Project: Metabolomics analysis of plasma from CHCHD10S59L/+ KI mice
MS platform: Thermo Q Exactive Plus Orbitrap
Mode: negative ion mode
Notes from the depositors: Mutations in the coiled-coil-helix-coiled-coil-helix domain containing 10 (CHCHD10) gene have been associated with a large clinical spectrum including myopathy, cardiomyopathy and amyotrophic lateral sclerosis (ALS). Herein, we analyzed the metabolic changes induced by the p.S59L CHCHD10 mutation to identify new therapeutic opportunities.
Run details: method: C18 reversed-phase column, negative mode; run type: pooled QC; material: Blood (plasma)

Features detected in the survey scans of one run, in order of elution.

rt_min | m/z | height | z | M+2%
0.84 | 81.033 | 1.8e5 | - | -
0.85 | 267.084 | 9.9e5 | - | -
0.85 | 289.988 | 9.8e5 | - | -
0.85 | 99.007 | 8.7e5 | - | -
0.85 | 58.005 | 7.6e5 | - | -
0.85 | 305.961 | 7.3e5 | - | -
0.85 | 277.973 | 6.9e5 | - | -
0.85 | 83.013 | 6.3e5 | - | -
0.85 | 155.015 | 5.4e5 | - | -
0.85 | 97.003 | 5.2e5 | - | -
0.85 | 125.006 | 4.7e5 | - | -
0.85 | 250.093 | 3.9e5 | - | -
0.85 | 263.039 | 3.3e5 | - | -
0.85 | 97.028 | 3.0e5 | - | -
0.85 | 402.064 | 2.5e5 | - | -
0.85 | 103.039 | 2.4e5 | - | -
0.85 | 410.036 | 2.3e5 | - | -
0.85 | 240.998 | 2.3e5 | - | -
0.85 | 108.011 | 2.2e5 | - | -
0.85 | 375.103 | 2.2e5 | - | -
0.85 | 300.082 | 1.8e5 | - | -
0.85 | 114.030 | 1.0e6 | - | -
0.85 | 214.048 | 8.8e5 | - | -
0.85 | 177.040 | 8.1e5 | - | -
0.85 | 293.012 | 5.8e5 | - | -
0.85 | 350.012 | 3.6e5 | - | -
0.85 | 321.935 | 3.3e5 | - | -
0.85 | 239.077 | 2.6e5 | - | -
0.85 | 107.034 | 2.4e5 | - | -
0.85 | 414.140 | 2.3e5 | - | -
0.85 | 265.995 | 2.3e5 | - | -
0.85 | 399.001 | 2.2e5 | - | -
0.85 | 414.976 | 2.0e5 | - | -
0.85 | 323.038 | 1.8e5 | - | -
0.86 | 354.152 | 9.7e5 | - | -
0.86 | 250.021 | 7.2e5 | - | -
0.86 | 169.985 | 5.9e5 | - | -
0.86 | 139.983 | 5.2e5 | - | -
0.86 | 91.002 | 5.2e5 | - | -
0.86 | 307.085 | 4.9e5 | - | -
0.86 | 312.131 | 3.9e5 | - | -
0.86 | 411.115 | 3.2e5 | - | -
0.86 | 322.914 | 2.5e5 | - | -
0.86 | 209.066 | 2.1e5 | - | -
0.86 | 351.141 | 2.0e5 | - | -
0.86 | 432.993 | 1.8e5 | - | -
0.86 | 189.087 | 9.4e5 | - | -
0.86 | 280.104 | 8.4e5 | - | -
0.86 | 331.014 | 8.3e5 | - | -
0.86 | 346.988 | 7.3e5 | - | -
0.86 | 309.032 | 7.3e5 | - | -
0.86 | 295.953 | 5.8e5 | - | -
0.86 | 339.141 | 5.4e5 | - | -
0.86 | 323.979 | 4.5e5 | - | -
0.86 | 334.039 | 4.4e5 | - | -
0.86 | 357.933 | 4.2e5 | - | -
0.86 | 279.027 | 4.1e5 | - | -
0.86 | 102.055 | 3.8e5 | - | -
0.86 | 244.963 | 3.6e5 | - | -
0.86 | 148.024 | 3.6e5 | - | -
0.86 | 215.991 | 3.5e5 | - | -
0.86 | 253.948 | 3.4e5 | - | -
0.86 | 418.038 | 3.3e5 | - | -
0.86 | 422.060 | 3.1e5 | - | -
0.86 | 296.992 | 2.9e5 | - | -
0.86 | 171.946 | 2.9e5 | - | -
0.86 | 547.170 | 2.8e5 | - | -
0.86 | 136.006 | 2.7e5 | - | -
0.86 | 261.979 | 2.6e5 | - | -
0.86 | 288.076 | 2.5e5 | - | -
0.86 | 72.008 | 2.4e5 | - | -
0.86 | 340.125 | 2.3e5 | - | -
0.86 | 318.009 | 2.1e5 | - | -
0.86 | 125.035 | 1.7e5 | - | -
0.86 | 311.110 | 1.7e5 | - | -
0.87 | 207.051 | 9.5e5 | - | -
0.87 | 287.050 | 9.3e5 | - | -
0.87 | 254.927 | 7.6e5 | - | -
0.87 | 325.006 | 6.7e5 | - | -
0.87 | 270.901 | 6.3e5 | - | -
0.87 | 409.905 | 6.1e5 | - | -
0.87 | 389.134 | 4.7e5 | - | -
0.87 | 255.072 | 4.4e5 | - | -
0.87 | 294.120 | 3.8e5 | - | -
0.87 | 182.056 | 3.7e5 | - | -
0.87 | 303.024 | 3.3e5 | - | -
0.87 | 344.983 | 3.3e5 | - | -
0.87 | 278.093 | 3.2e5 | - | -
0.87 | 180.033 | 3.2e5 | - | -
0.87 | 341.959 | 3.2e5 | - | -
0.87 | 187.108 | 3.1e5 | - | -
0.87 | 338.888 | 3.0e5 | - | -
0.87 | 470.010 | 2.8e5 | - | -
0.87 | 353.157 | 2.8e5 | - | -
0.87 | 336.142 | 2.6e5 | - | -
0.87 | 363.941 | 2.4e5 | - | -
0.87 | 341.109 | 2.3e5 | - | -
0.87 | 169.061 | 2.2e5 | - | -
0.87 | 360.996 | 2.2e5 | - | -
0.87 | 466.946 | 1.7e5 | - | -
0.87 | 182.928 | 1.7e5 | - | -
0.87 | 141.018 | 1.7e5 | - | -
0.87 | 317.980 | 1.0e6 | - | -
0.87 | 232.944 | 9.0e5 | - | -
0.87 | 271.068 | 8.1e5 | - | -
0.87 | 387.115 | 7.9e5 | - | -
0.87 | 91.002 | 7.6e5 | - | -
0.87 | 311.927 | 5.7e5 | - | -
0.87 | 188.103 | 5.7e5 | - | -
0.87 | 129.018 | 4.9e5 | - | -
0.87 | 133.025 | 4.3e5 | - | -
0.87 | 248.919 | 4.1e5 | - | -
0.87 | 360.957 | 3.6e5 | - | -
0.87 | 141.066 | 3.6e5 | - | -
0.87 | 175.024 | 3.4e5 | - | -
0.87 | 265.021 | 3.2e5 | - | -
0.87 | 531.990 | 2.7e5 | - | -
0.87 | 190.072 | 2.5e5 | - | -
0.87 | 322.872 | 2.3e5 | - | -
0.87 | 89.034 | 2.2e5 | - | -
0.87 | 242.052 | 2.1e5 | - | -
0.87 | 258.085 | 2.1e5 | - | -
0.87 | 286.875 | 1.7e5 | - | -
0.88 | 300.890 | 9.9e5 | - | -
0.88 | 68.994 | 9.6e5 | - | -
0.88 | 371.948 | 8.7e5 | - | -
0.88 | 282.919 | 8.7e5 | - | -
0.88 | 196.072 | 8.5e5 | - | -
0.88 | 243.966 | 7.4e5 | - | -
0.88 | 267.963 | 6.7e5 | - | -
0.88 | 308.099 | 5.8e5 | - | -
0.88 | 285.096 | 4.9e5 | - | -
0.88 | 114.018 | 4.7e5 | - | -
0.88 | 306.898 | 4.6e5 | - | -
0.88 | 345.021 | 4.6e5 | - | -
0.88 | 393.930 | 4.2e5 | - | -
0.88 | 267.073 | 4.1e5 | - | -
0.88 | 266.906 | 4.0e5 | - | -
0.88 | 163.017 | 3.6e5 | - | -
0.88 | 259.940 | 3.6e5 | - | -
0.88 | 147.029 | 3.5e5 | - | -
0.88 | 312.995 | 3.4e5 | - | -
0.88 | 368.878 | 3.3e5 | - | -
0.88 | 319.055 | 2.9e5 | - | -
0.88 | 133.050 | 2.1e5 | - | -
0.88 | 271.948 | 1.7e5 | - | -
0.88 | 163.024 | 6.7e5 | - | -
0.88 | 387.923 | 5.6e5 | - | -
0.88 | 185.056 | 4.1e5 | - | -
0.88 | 420.850 | 3.6e5 | - | -
0.88 | 402.878 | 3.6e5 | - | -
0.88 | 374.844 | 3.5e5 | - | -
0.88 | 61.987 | 3.5e5 | - | -
0.88 | 404.875 | 2.8e5 | - | -
0.88 | 272.066 | 2.3e5 | - | -
0.88 | 510.008 | 2.2e5 | - | -
0.88 | 322.083 | 1.1e6 | - | -
0.88 | 324.094 | 9.3e5 | - | -
0.88 | 132.922 | 8.7e5 | - | -
0.88 | 500.855 | 6.9e5 | - | -
0.88 | 592.780 | 6.6e5 | - | -
0.88 | 488.795 | 6.4e5 | - | -
0.88 | 113.925 | 6.3e5 | - | -
0.88 | 103.002 | 6.1e5 | - | -
0.88 | 231.062 | 5.9e5 | - | -
0.88 | 241.892 | 5.1e5 | - | -
0.88 | 349.967 | 4.9e5 | - | -
0.88 | 368.836 | 4.8e5 | - | -
0.88 | 449.904 | 4.8e5 | - | -
0.88 | 182.012 | 4.7e5 | - | -
0.88 | 576.806 | 4.7e5 | - | -
0.88 | 339.074 | 4.6e5 | - | -
0.88 | 380.088 | 4.5e5 | - | -
0.88 | 133.013 | 4.1e5 | - | -
0.88 | 318.877 | 3.9e5 | - | -
0.88 | 586.772 | 3.9e5 | - | -
0.88 | 532.926 | 3.9e5 | - | -
0.88 | 334.851 | 3.6e5 | - | -
0.88 | 301.045 | 3.4e5 | - | -
0.88 | 352.094 | 3.4e5 | - | -
0.88 | 523.059 | 3.4e5 | - | -
0.88 | 162.040 | 3.2e5 | - | -
0.88 | 405.092 | 3.2e5 | - | -
0.88 | 273.025 | 3.1e5 | - | -
0.88 | 258.039 | 3.0e5 | - | -
0.88 | 341.944 | 3.0e5 | - | -
0.88 | 170.056 | 2.9e5 | - | -
0.88 | 354.860 | 2.9e5 | - | -
0.88 | 374.973 | 2.7e5 | - | -
0.88 | 236.887 | 2.7e5 | - | -
0.88 | 100.925 | 2.4e5 | - | -
0.88 | 313.020 | 2.4e5 | - | -
0.88 | 491.907 | 2.2e5 | - | -
0.88 | 111.008 | 2.0e5 | - | -
0.88 | 447.063 | 2.0e5 | - | -
0.88 | 88.987 | 1.8e5 | - | -
0.88 | 474.032 | 1.7e5 | - | -
0.88 | 285.927 | 1.6e5 | - | -
0.89 | 176.056 | 1.0e6 | - | -
0.89 | 380.006 | 1.0e6 | 1 | -
